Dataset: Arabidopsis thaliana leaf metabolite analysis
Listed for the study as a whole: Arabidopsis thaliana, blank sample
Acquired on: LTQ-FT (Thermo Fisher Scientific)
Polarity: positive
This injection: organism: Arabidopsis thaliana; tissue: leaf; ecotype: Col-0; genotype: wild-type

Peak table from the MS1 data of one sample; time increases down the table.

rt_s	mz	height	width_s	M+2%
302	308.001	1.1e6	3	108
302	311.995	3.2e5	3	-
308	380.775	5.1e4	9	-
309	287.162	5.4e4	8	-
309	464.736	4.9e4	9	-
311	1139.655	7.8e4	6	-
312	290.847	1.4e5	7	-
312	458.770	6.7e4	6	-
312	542.732	6.4e4	5	-
312	374.809	5.9e4	7	-
313	448.742	5.3e4	4	-
323	381.079	5.3e4	8	-
326	235.181	6.1e4	6	-
326	308.001	5.2e4	6	-
326	309.998	4.9e4	5	-
326	258.110	4.9e4	6	-
328	609.280	7.6e4	14	-
328	235.180	6.8e4	8	-
338	235.180	6.5e4	19	-
349	235.181	6.3e4	16	-
359	522.203	6.9e4	6	-
360	360.150	3.6e5	9	-
360	360.153	6.5e4	8	-
362	381.079	1.5e5	10	10
362	365.105	7.1e4	10	-
363	490.177	8.9e4	6	-
366	1123.678	7.0e4	24	-
374	235.181	6.7e4	4	-
377	235.181	1.0e5	8	-
377	1124.681	4.9e4	20	-
378	810.414	7.9e4	8	-
381	609.280	1.0e5	23	-
381	309.998	6.7e4	7	-
383	1101.696	9.7e4	25	21
383	344.083	7.2e4	4	-
383	438.056	5.6e5	5	13
383	455.082	1.3e5	9	-
383	781.132	8.6e4	5	-
383	1101.167	6.5e4	5	-
383	675.087	5.0e4	5	-
384	358.099	6.6e5	5	9
384	599.125	4.6e5	5	15
384	795.148	2.8e5	5	21
384	875.105	1.5e5	5	25
384	358.102	8.8e4	5	-
386	555.135	2.9e5	5	16
386	476.012	5.9e4	11	-
387	1050.209	1.6e5	6	23
394	1123.677	9.9e4	11	-
394	308.001	7.6e4	26	-
395	235.181	1.5e5	11	-
398	378.035	6.7e4	15	-
399	376.038	7.4e4	76	-
399	309.998	7.2e4	13	-
410	235.180	1.2e5	15	-
428	308.001	7.1e4	31	-
432	810.414	9.7e4	170	-
443	309.998	5.2e4	9	-
458	235.181	9.6e4	4	-
460	235.180	1.1e5	9	-
488	235.180	1.1e5	26	-
490	235.181	7.2e4	5	-
495	235.181	1.1e5	6	-
499	235.181	9.4e4	10	-
514	235.181	9.6e4	21	-
533	235.181	1.0e5	13	-
542	235.181	8.5e4	6	-
544	348.070	7.5e4	4	-
555	235.181	1.2e5	21	-
561	235.181	8.9e4	4	-
566	1123.677	1.2e5	94	24
571	235.181	9.7e4	11	-
573	309.999	4.7e4	4	-
574	438.056	2.0e5	10	13
574	358.099	1.6e5	8	10
574	795.147	5.1e4	6	-
575	460.038	5.5e4	13	-
575	1046.329	5.1e4	11	-
576	455.082	1.6e5	11	-
576	235.181	8.0e4	4	-
588	235.180	9.6e4	6	-
589	309.998	5.1e4	14	-
593	235.181	9.2e4	18	-
594	615.035	7.8e4	19	-
594	309.998	5.9e4	4	-
595	308.001	5.2e4	8	-
597	438.980	5.3e4	17	-
599	437.973	5.1e4	17	-
600	309.998	5.2e4	5	-
601	235.181	7.2e4	5	-
605	424.102	9.9e4	67	-
615	235.181	8.0e4	11	-
628	235.181	6.9e4	4	-
631	235.181	9.3e4	15	-
639	309.998	5.0e4	9	-
644	615.035	7.5e4	16	-
649	308.001	5.8e4	37	-
649	309.998	5.4e4	28	-
650	235.180	1.0e5	23	-
665	235.181	9.1e4	19	-
676	613.159	6.5e4	6	-
676	307.083	4.8e4	7	-
677	235.181	1.0e5	10	-
678	424.102	2.5e5	8	5
682	235.181	9.6e4	7	-
688	376.039	4.8e4	5	-
690	235.181	8.0e4	3	-
698	235.181	1.0e5	29	-
699	309.998	5.0e4	6	-
701	424.102	2.3e5	8	-
711	235.181	9.6e4	6	-
727	235.180	1.4e5	13	-
727	308.001	6.9e4	6	-
743	235.181	1.6e5	17	-
743	376.038	8.9e4	59	-
743	378.035	7.9e4	67	-
747	235.181	1.4e5	9	-
748	308.001	8.1e4	27	-
748	309.998	7.9e4	54	-
750	235.181	1.5e5	4	-
753	308.002	5.4e4	5	-
760	235.181	1.0e5	10	-
765	235.181	1.1e5	9	-
772	235.180	1.1e5	8	-
788	235.180	1.1e5	13	-
792	235.181	9.3e4	4	-
798	235.181	1.0e5	3	-
799	309.998	5.8e4	13	-
804	235.181	1.1e5	29	-
809	376.039	4.9e4	7	-
821	235.181	9.9e4	7	-
838	309.998	5.6e4	6	-
842	235.181	1.1e5	16	-
846	235.181	8.5e4	4	-
849	235.180	1.0e5	8	-
850	309.998	5.6e4	13	-
859	309.998	5.6e4	22	-
860	235.180	1.1e5	14	-
860	308.001	5.4e4	9	-
868	235.181	1.2e5	11	-
870	235.181	9.6e4	3	-
876	235.181	9.9e4	4	-
878	235.181	9.8e4	5	-
882	235.180	1.2e5	26	-
883	309.998	5.5e4	8	-
885	376.039	4.8e4	7	-
888	309.998	6.7e4	13	-
893	235.181	1.1e5	11	-
899	235.180	1.1e5	8	-
903	376.039	5.0e4	7	-
904	309.998	5.9e4	19	-
909	235.180	1.2e5	13	-
921	235.181	1.2e5	15	-
926	309.998	5.5e4	21	-
930	235.181	1.1e5	4	-
938	235.181	1.1e5	14	-
943	371.127	9.1e4	8	-
948	235.181	1.1e5	6	-
954	235.180	1.2e5	14	-
965	235.180	1.1e5	17	-
966	308.001	5.5e4	5	-
971	610.284	4.9e4	150	-
972	308.001	5.4e4	4	22
977	235.181	1.2e5	12	-
977	309.998	6.6e4	23	-
978	308.002	5.2e4	7	-
987	235.181	1.2e5	21	-
988	309.998	5.8e4	6	-
1004	235.181	1.2e5	24	-
1015	308.001	5.2e4	6	-
1016	235.181	9.5e4	4	-
1027	308.002	5.1e4	6	-
1032	309.998	6.4e4	25	-
1032	308.001	5.2e4	4	-
1038	235.181	1.3e5	18	-
1053	235.181	1.3e5	22	-
1063	309.998	4.9e4	6	-
1069	556.785	6.1e4	13	-
1070	235.181	1.4e5	23	-
1071	668.141	5.3e4	17	-
1082	235.181	1.2e5	4	-
1088	235.181	1.1e5	4	-
1104	235.181	1.3e5	16	-
1104	400.146	5.9e4	9	-
1107	235.181	1.0e5	4	-
1107	309.998	5.0e4	4	-
1109	308.001	5.5e4	6	-
1115	309.998	5.8e4	10	-
1119	235.180	1.4e5	22	-
1121	235.181	1.4e5	4	-
1127	235.181	1.2e5	4	-
1136	235.181	1.3e5	10	-
1142	309.998	5.7e4	5	-
1143	596.468	4.9e4	18	-
1147	596.301	5.4e4	17	-
1148	309.998	6.1e4	13	-
1149	235.181	1.5e5	17	-
1165	235.181	1.3e5	7	-
1166	309.998	6.6e4	6	-
1169	810.414	1.2e5	558	-
1170	235.180	1.4e5	8	-
1170	378.035	7.7e4	321	-
1170	308.001	7.2e4	20	91
1175	235.181	1.5e5	12	-
1186	235.181	1.2e5	5	-
1187	309.998	6.3e4	17	-
1192	235.180	1.4e5	15	-
1192	810.916	1.1e5	557	-
1193	309.999	5.6e4	7	-
1200	235.181	1.1e5	5	-
1202	235.181	1.3e5	16	-
1207	235.181	1.1e5	4	-
1214	235.181	1.3e5	8	-
1236	235.181	1.1e5	4	-
1243	235.180	1.3e5	10	-
1251	309.999	5.2e4	6	-
1258	235.181	1.4e5	16	-
1259	308.001	6.8e4	28	-
1264	235.181	1.5e5	20	-
1265	309.998	6.5e4	13	-
1281	309.998	6.5e4	12	-
1285	309.998	5.8e4	4	-
1292	309.999	5.2e4	5	-
1293	235.181	1.4e5	25	-
1300	309.999	4.9e4	5	-
1302	308.001	5.7e4	5	-
1309	308.001	6.1e4	10	-
1312	414.161	6.4e5	10	9
1312	511.145	1.8e5	10	12
1312	516.100	1.0e5	14	-
1312	907.273	2.9e5	7	17
1312	1101.696	1.7e5	335	-
1312	987.230	1.2e5	7	24
1312	929.255	6.9e4	9	-
1312	1041.149	5.3e4	9	-
1313	494.118	6.4e4	9	-
1314	1025.177	1.0e5	10	26
1314	252.109	8.7e4	7	-
1314	1102.392	8.0e4	11	19
1314	532.065	6.1e4	15	-
1314	1009.213	6.0e4	10	-
1315	235.181	1.5e5	20	-
1315	1118.722	8.4e4	400	-
1315	1004.257	5.4e4	8	-
1318	252.109	6.2e4	9	-
1326	235.181	1.4e5	4	-
1330	308.001	6.0e4	6	-
1331	235.181	1.5e5	24	-
1331	309.998	6.6e4	6	-
1342	378.036	7.0e4	3	-
1355	378.036	5.9e4	5	-
1358	235.181	1.4e5	24	-
1365	235.181	1.5e5	8	-
1365	308.001	6.7e4	33	-
1374	235.181	1.4e5	12	-
1382	235.181	1.5e5	7	-
1385	235.181	1.4e5	4	-
1392	235.181	1.5e5	17	-
1392	309.998	5.8e4	5	-
1398	952.103	5.4e4	15	-
1398	528.042	5.0e4	18	-
1399	369.111	2.1e5	15	-
1399	466.095	1.2e5	15	-
1399	817.172	7.0e4	10	-
1401	1102.699	1.2e5	213	-
1406	235.181	1.0e5	4	-
1408	235.181	1.4e5	14	-
1408	309.998	7.3e4	41	-
1414	309.999	5.6e4	5	-
1420	309.998	6.9e4	6	-
1426	235.180	1.5e5	27	-
1429	763.206	5.1e4	9	-
1430	741.223	5.5e5	8	9
1430	595.166	8.0e4	8	-
1431	235.181	1.6e5	4	-
1441	376.039	7.8e4	6	-
1444	235.181	1.2e5	3	-
1454	235.181	1.6e5	56	-
1460	309.998	5.1e4	5	-
1464	1125.684	1.0e5	641	-
1468	1123.678	3.9e5	924	-
1472	700.281	8.7e4	7	-
1474	376.040	5.8e4	4	-
1502	487.192	1.2e5	9	-
1508	235.181	1.3e5	4	-
1513	409.183	5.1e4	9	-
1521	309.999	5.1e4	6	-
1523	309.998	6.5e4	38	-
1524	235.181	1.6e5	52	-
1552	309.998	7.3e4	8	-
1553	235.181	1.6e5	16	-
1555	308.002	5.2e4	5	-
1558	235.181	1.5e5	10	-
1558	378.035	9.2e4	218	-
1558	309.999	5.1e4	8	-
1572	376.039	8.0e4	5	-
1575	235.181	1.6e5	25	-
1580	308.002	5.5e4	4	-
1586	308.001	8.0e4	36	-
1590	399.122	1.9e5	10	-
1590	877.194	7.0e4	7	-
1591	496.105	6.1e4	11	-
1613	309.998	7.2e4	19	-
1615	967.488	4.9e4	16	-
1616	967.288	5.7e4	8	-
1618	967.689	4.9e4	14	-
1619	235.181	1.6e5	38	-
1622	308.001	5.9e4	4	-
1624	235.181	1.4e5	5	-
1629	595.166	2.6e5	8	-
1634	235.181	1.5e5	7	-
1637	235.181	1.6e5	5	-
1639	235.180	1.4e5	7	-
1644	376.039	7.6e4	6	-
1645	340.160	1.0e5	9	-
1652	235.181	1.5e5	18	-
1653	309.998	7.0e4	19	-
1663	235.180	1.5e5	8	-
1673	235.180	1.6e5	12	-
1683	235.181	1.4e5	4	-
1689	309.998	8.0e4	27	-
1695	235.180	1.6e5	25	-
1696	378.035	8.6e4	129	-
1705	309.999	5.3e4	7	-
1706	235.181	1.5e5	14	-
1712	308.001	6.1e4	8	-
1719	235.181	1.7e5	23	-
1729	309.999	6.4e4	6	-
1734	309.998	6.2e4	8	-
1736	235.181	1.6e5	14	-
1737	378.036	8.3e4	4	-
1745	376.038	1.0e5	108	-
1750	309.999	5.9e4	6	-
1751	308.001	5.5e4	5	-
1758	235.181	2.0e5	19	-
1761	579.171	6.8e5	8	4
1761	540.244	1.3e5	9	-
1761	433.113	7.3e4	8	-
1763	235.181	1.6e5	6	-
1770	309.998	7.3e4	22	-
1772	309.999	5.6e4	8	-
1775	235.181	1.6e5	4	-
1779	235.181	1.6e5	29	-
1781	235.181	1.4e5	4	-
1796	235.181	1.7e5	8	-
1796	376.038	9.4e4	32	-
1797	309.999	4.8e4	5	-
1806	235.181	1.6e5	16	-
1824	235.181	1.6e5	7	-
1828	235.181	1.7e5	10	-
1835	924.196	5.0e4	12	-
1835	235.181	1.4e5	8	-
1836	924.052	5.3e4	13	-
1836	309.999	5.3e4	6	-
1836	308.002	5.1e4	4	-
1841	1078.060	4.7e4	6	-
1842	733.159	8.1e4	12	-
1842	1443.326	6.4e4	7	-
1843	728.203	4.2e5	12	7
1843	1438.372	1.8e5	7	31
1843	679.150	7.5e4	10	-
1844	563.140	8.0e4	10	-
1846	235.181	1.7e5	24	-
1847	308.002	6.2e4	4	-
1856	378.036	7.3e4	5	-
1860	701.132	6.3e4	12	-
1860	1406.346	5.4e4	7	24
1862	1374.320	7.7e4	9	-
1863	696.177	3.1e5	12	9
1863	376.039	8.5e4	7	-
1868	235.181	1.6e5	11	-
1868	309.998	6.6e4	5	-
1870	235.181	1.6e5	3	-
1874	309.998	7.5e4	13	-
1876	524.176	5.0e4	9	-
1877	308.001	5.2e4	8	-
1878	235.181	1.5e5	10	-
1879	679.150	5.0e4	12	-
1882	728.203	2.1e5	12	-
1890	235.181	1.6e5	14	-
1892	309.999	6.0e4	5	-
1894	517.203	6.0e4	8	-
1898	309.998	7.8e4	14	-
1901	235.180	1.6e5	10	-
1907	524.176	4.7e4	8	-
1909	235.181	1.3e5	7	-
1910	378.037	7.2e4	5	-
1914	728.203	3.2e5	11	9
1914	1438.372	1.3e5	6	31
1914	563.139	5.9e4	11	-
1915	679.150	1.3e5	11	-
1915	733.158	8.2e4	11	-
1916	235.181	1.8e5	28	-
1921	308.002	5.0e4	8	-
1943	235.181	1.8e5	28	-
1950	308.001	6.9e4	7	-
1958	1399.271	9.4e4	13	-
1958	1415.244	6.6e4	12	-
1958	308.001	5.8e4	5	-
1958	870.179	2.5e5	10	-
